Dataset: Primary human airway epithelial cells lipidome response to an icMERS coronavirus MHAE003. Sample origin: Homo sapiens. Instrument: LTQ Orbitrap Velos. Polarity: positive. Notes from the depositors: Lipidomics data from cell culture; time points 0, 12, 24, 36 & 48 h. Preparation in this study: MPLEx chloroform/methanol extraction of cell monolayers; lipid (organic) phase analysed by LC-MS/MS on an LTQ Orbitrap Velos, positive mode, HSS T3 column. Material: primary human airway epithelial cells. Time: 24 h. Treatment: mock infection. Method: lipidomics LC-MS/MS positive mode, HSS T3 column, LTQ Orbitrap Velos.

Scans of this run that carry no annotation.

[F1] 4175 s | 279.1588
205.0966 100
149.0595 16
203.8586 3

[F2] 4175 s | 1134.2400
581.6418 100
553.6107 96
552.6074 50
582.6451 50
580.6385 45
554.6138 45
296.3310 5
297.3344 4

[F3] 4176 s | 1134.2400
581.8542 100
553.8028 91
582.8226 55
552.8220 49
580.8682 48
554.8011 42

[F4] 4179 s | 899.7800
883.0360 100
601.7236 28
882.0959 28
602.7045 22
600.7100 16
599.7281 7
864.8423 5
881.4231 5
603.7906 4
184.1298 4

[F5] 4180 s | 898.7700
882.0347 100
600.7212 30
881.0868 23
601.7308 23
599.7499 13
864.0520 5
598.7502 5
602.7385 4
603.7429 4

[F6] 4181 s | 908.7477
892.0948 100
863.9258 88
824.0436 53
891.2394 33
874.0815 30
575.7974 29
197.1873 27
851.1102 27
637.8037 23
609.8645 21
890.2021 19
589.7488 17
599.7682 15
613.8246 15
846.1494 11
611.7836 11
283.3411 11
577.8635 9

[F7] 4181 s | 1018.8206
1001.1523 100
878.0470 81
960.2163 37
984.1553 32
991.2113 31
837.0028 26
959.2688 23
578.7892 21
983.1497 17
986.1581 17
736.8458 16
887.0059 15
735.7372 15
765.1821 14
458.5602 14
917.1473 13
754.2694 13
808.7875 13

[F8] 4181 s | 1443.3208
1426.7207 100
832.9580 76
1384.5046 45
865.2693 43
581.9678 42
1412.8765 34
885.0454 33
845.7537 31
793.8982 29
1176.0581 28
843.8530 27
1145.5603 25
591.7739 24
718.1407 22
844.8645 22
838.0214 22
884.0348 21
1042.2103 19

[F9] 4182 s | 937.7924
937.7795 100
184.0723 12
109.1012 10
95.0854 8
855.6879 6
597.5021 6
123.0802 6
591.0864 5
782.7502 5
661.1933 5
477.1176 5
543.1688 5
110.9454 4

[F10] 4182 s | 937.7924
920.2247 100
878.0399 26
919.2981 22
880.1527 16
921.0105 15
906.1399 14
581.9329 12
685.1740 12
901.5450 12
796.9644 10
864.8259 10
875.2773 8
905.2911 8
878.9321 8
542.6154 8
655.8057 7
668.6327 7
903.2457 7

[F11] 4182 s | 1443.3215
1424.7650 100
852.9468 73
1400.0170 59
1065.5883 56
1411.6780 54
1426.4742 50
835.8177 48
828.9006 46
1145.5183 44
1385.8257 44
1075.9965 41
858.9033 39
333.2747 39
864.3164 38
866.7975 37
853.9064 37
1369.9198 36
1427.7616 36

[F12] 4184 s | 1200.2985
620.8750 100
580.9205 54
1182.4646 53
596.7613 49
597.7799 38
613.8789 26
624.8831 19
639.9342 19
1192.0674 17
962.1527 17
764.9568 14
1126.5461 14
620.0604 13
1140.6060 13
1168.7323 12
771.5966 12
968.0605 11
1172.1859 11
